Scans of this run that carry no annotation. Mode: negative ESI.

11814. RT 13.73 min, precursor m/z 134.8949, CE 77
abundant (>50%)	134.8949
less abundant (10-50%)	99.9261
low abundance (<10%)	70.9657, 111.1071

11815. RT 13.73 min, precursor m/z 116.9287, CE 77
abundant (>50%)	116.9288
less abundant (10-50%)	99.9260
low abundance (<10%)	45.0241, 73.0298

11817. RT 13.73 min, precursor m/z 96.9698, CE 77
abundant (>50%)	78.9593
less abundant (10-50%)	79.9578, 96.9699

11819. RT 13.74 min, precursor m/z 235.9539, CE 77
abundant (>50%)	59.0141, 142.1341
less abundant (10-50%)	112.5909

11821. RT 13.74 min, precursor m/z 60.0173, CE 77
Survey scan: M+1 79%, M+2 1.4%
abundant (>50%)	60.0173

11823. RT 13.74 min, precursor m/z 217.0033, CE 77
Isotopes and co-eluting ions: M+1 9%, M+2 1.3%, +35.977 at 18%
abundant (>50%)	59.0139
less abundant (10-50%)	174.9927
low abundance (<10%)	111.2199, 217.0041

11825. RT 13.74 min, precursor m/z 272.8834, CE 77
abundant (>50%)	116.9289
less abundant (10-50%)	99.9260, 272.8848
low abundance (<10%)	84.0791, 126.8703

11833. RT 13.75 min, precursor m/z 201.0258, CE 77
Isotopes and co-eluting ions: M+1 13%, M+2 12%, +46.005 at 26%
abundant (>50%)	59.0140
low abundance (<10%)	67.0475, 152.0025, 157.0361

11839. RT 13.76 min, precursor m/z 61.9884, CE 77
abundant (>50%)	61.9885
low abundance (<10%)	45.9936

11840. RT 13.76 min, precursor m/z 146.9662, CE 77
abundant (>50%)	61.9885
low abundance (<10%)	45.9936

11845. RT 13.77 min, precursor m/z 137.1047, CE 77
abundant (>50%)	137.1047
less abundant (10-50%)	94.9801, 99.9259

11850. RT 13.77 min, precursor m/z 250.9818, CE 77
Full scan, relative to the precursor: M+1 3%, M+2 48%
abundant (>50%)	67.8226, 69.4954, 89.8981, 121.6626, 141.2502, 166.1918, 223.9338

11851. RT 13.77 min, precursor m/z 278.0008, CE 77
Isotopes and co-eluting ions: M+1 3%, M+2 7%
abundant (>50%)	50.6989, 61.2666, 77.7061, 98.2038, 110.2829, 183.2477, 206.9843, 221.3577

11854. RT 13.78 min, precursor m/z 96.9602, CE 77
abundant (>50%)	78.9592, 96.9605
less abundant (10-50%)	79.9575
low abundance (<10%)	49.0059, 92.0961

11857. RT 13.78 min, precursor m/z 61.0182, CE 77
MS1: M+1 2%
abundant (>50%)	61.0182

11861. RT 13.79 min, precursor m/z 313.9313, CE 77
abundant (>50%)	61.9886
less abundant (10-50%)	62.2376, 197.5637

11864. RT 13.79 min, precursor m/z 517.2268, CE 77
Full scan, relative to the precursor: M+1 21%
abundant (>50%)	54.9382, 64.9554, 98.1045, 116.9175, 307.2154, 372.8549

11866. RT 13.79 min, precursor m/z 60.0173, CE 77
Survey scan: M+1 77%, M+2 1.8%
abundant (>50%)	60.0173

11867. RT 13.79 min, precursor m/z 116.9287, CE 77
abundant (>50%)	116.9288
less abundant (10-50%)	73.0298, 99.9261

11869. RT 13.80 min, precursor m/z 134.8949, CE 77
abundant (>50%)	134.8949
less abundant (10-50%)	99.9260
low abundance (<10%)	105.0905

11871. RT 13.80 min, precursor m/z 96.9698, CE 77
abundant (>50%)	78.9592
less abundant (10-50%)	79.9576, 96.9699

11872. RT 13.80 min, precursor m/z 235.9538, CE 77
abundant (>50%)	59.0140
less abundant (10-50%)	91.6076, 92.0888, 175.5832

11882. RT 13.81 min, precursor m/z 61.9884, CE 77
abundant (>50%)	61.9885
low abundance (<10%)	45.9935

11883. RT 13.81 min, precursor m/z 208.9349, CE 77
abundant (>50%)	63.8746, 67.1602, 90.2506, 95.4947, 109.6000, 118.2457, 118.2587

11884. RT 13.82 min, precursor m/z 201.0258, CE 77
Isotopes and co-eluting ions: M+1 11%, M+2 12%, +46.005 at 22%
abundant (>50%)	59.0139
low abundance (<10%)	64.8833, 87.1087, 201.0254

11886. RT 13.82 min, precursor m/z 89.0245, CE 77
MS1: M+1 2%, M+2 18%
abundant (>50%)	89.0246
less abundant (10-50%)	43.0190

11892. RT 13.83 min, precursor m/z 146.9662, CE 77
abundant (>50%)	61.9885

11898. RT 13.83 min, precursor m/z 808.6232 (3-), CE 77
abundant (>50%)	204.4636, 454.7141, 511.3965, 1113.8207, 2293.0574

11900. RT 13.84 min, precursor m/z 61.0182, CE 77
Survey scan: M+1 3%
abundant (>50%)	61.0182

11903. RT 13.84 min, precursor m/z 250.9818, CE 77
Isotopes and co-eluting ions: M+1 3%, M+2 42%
abundant (>50%)	63.2807, 82.4191, 106.2393, 123.6041, 199.9117, 213.1903, 217.1072

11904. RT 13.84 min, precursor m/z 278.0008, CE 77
abundant (>50%)	61.9886, 78.6444, 85.3978, 85.4445, 113.7559, 142.5602
less abundant (10-50%)	64.0981

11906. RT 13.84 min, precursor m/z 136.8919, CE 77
abundant (>50%)	136.8920
less abundant (10-50%)	99.9264

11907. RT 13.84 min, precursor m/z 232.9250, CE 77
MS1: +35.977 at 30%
abundant (>50%)	214.9143, 232.9232
less abundant (10-50%)	154.9476

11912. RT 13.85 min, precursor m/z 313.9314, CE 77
abundant (>50%)	61.9886
less abundant (10-50%)	50.3245, 80.9720, 113.9564, 202.3426

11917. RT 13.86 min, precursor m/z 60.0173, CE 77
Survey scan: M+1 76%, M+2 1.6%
abundant (>50%)	60.0173

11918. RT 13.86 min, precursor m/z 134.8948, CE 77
abundant (>50%)	134.8949
less abundant (10-50%)	99.9258
low abundance (<10%)	46.9402, 95.9798, 114.0825

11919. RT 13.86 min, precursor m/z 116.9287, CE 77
abundant (>50%)	116.9288
less abundant (10-50%)	73.0297, 99.9259

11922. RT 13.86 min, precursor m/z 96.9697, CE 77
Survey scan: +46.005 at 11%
abundant (>50%)	78.9592
less abundant (10-50%)	79.9576, 96.9697

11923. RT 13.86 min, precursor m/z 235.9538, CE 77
abundant (>50%)	59.0140
less abundant (10-50%)	73.2076, 75.6153, 95.6429, 122.3957, 132.1098

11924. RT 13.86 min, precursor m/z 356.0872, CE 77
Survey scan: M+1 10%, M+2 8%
abundant (>50%)	227.0439
less abundant (10-50%)	61.9886

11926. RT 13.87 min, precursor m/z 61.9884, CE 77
abundant (>50%)	61.9885
low abundance (<10%)	45.9935

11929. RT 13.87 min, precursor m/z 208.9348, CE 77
abundant (>50%)	91.2394, 96.0172, 96.1473

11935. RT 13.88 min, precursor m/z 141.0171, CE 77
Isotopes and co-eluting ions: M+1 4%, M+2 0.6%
abundant (>50%)	59.0140

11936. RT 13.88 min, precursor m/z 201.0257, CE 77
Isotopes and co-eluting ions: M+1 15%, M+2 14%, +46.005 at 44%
abundant (>50%)	59.0139
low abundance (<10%)	83.9710, 95.5283, 96.6968, 123.7375

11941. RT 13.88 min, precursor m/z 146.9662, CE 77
abundant (>50%)	61.9885
low abundance (<10%)	40.1873, 61.2120, 73.5162, 87.0087

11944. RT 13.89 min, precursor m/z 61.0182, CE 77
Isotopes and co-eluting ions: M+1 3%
abundant (>50%)	61.0182

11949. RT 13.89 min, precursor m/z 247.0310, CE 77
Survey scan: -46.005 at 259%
abundant (>50%)	53.5762, 55.1325, 56.1437, 66.7446, 77.0108, 86.7148, 103.2572, 124.0200
less abundant (10-50%)	64.8462

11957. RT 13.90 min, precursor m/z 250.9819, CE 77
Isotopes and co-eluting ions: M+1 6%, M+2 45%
abundant (>50%)	58.0785, 74.9293, 93.0235, 94.1202, 95.0522, 95.9216, 105.8848, 105.8934, 120.9797, 137.1294, 146.9734, 153.8868, 172.9636, 188.9905, 197.2165, 203.8674, 214.1522, 242.0082

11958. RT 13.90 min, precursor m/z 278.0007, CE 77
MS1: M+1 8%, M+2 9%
abundant (>50%)	58.5551, 119.5955, 143.5216, 151.2350, 154.7299, 228.7174

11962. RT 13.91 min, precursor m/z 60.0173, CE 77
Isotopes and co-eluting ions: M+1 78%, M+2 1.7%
abundant (>50%)	60.0173

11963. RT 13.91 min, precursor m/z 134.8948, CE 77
abundant (>50%)	134.8950
less abundant (10-50%)	99.9260
low abundance (<10%)	124.1354, 132.8762

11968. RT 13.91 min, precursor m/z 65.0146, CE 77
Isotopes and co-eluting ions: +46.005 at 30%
abundant (>50%)	65.0146
low abundance (<10%)	64.0070, 65.1033

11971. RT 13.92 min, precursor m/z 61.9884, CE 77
abundant (>50%)	61.9885
low abundance (<10%)	45.9935

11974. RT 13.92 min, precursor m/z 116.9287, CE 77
abundant (>50%)	116.9288
less abundant (10-50%)	73.0296, 99.9259
low abundance (<10%)	63.9399, 81.0377

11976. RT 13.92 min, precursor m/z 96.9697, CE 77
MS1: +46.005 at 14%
abundant (>50%)	78.9592
less abundant (10-50%)	79.9576, 96.9698
low abundance (<10%)	63.8893

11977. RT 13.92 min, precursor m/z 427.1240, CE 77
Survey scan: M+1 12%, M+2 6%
abundant (>50%)	227.0443
less abundant (10-50%)	427.1249
low abundance (<10%)	122.1317, 158.9255

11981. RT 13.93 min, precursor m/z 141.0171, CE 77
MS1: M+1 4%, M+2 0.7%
abundant (>50%)	59.0139

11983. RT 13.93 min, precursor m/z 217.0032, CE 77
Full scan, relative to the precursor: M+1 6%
abundant (>50%)	59.0140
less abundant (10-50%)	174.9917, 217.0041
low abundance (<10%)	69.9612, 102.0482

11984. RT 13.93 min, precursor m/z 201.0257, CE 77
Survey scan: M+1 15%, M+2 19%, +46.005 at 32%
abundant (>50%)	59.0139
low abundance (<10%)	46.5008, 86.5401

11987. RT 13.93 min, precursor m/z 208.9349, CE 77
abundant (>50%)	57.2534, 69.2546, 72.4091, 182.4610

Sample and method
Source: Escherichia coli
Acquired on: Thermo Orbitrap Exploris 240
Sample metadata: time: 4 h; dose: 4x MIC; strain: clinical isolate; material: bacterial cell pellet
Dataset: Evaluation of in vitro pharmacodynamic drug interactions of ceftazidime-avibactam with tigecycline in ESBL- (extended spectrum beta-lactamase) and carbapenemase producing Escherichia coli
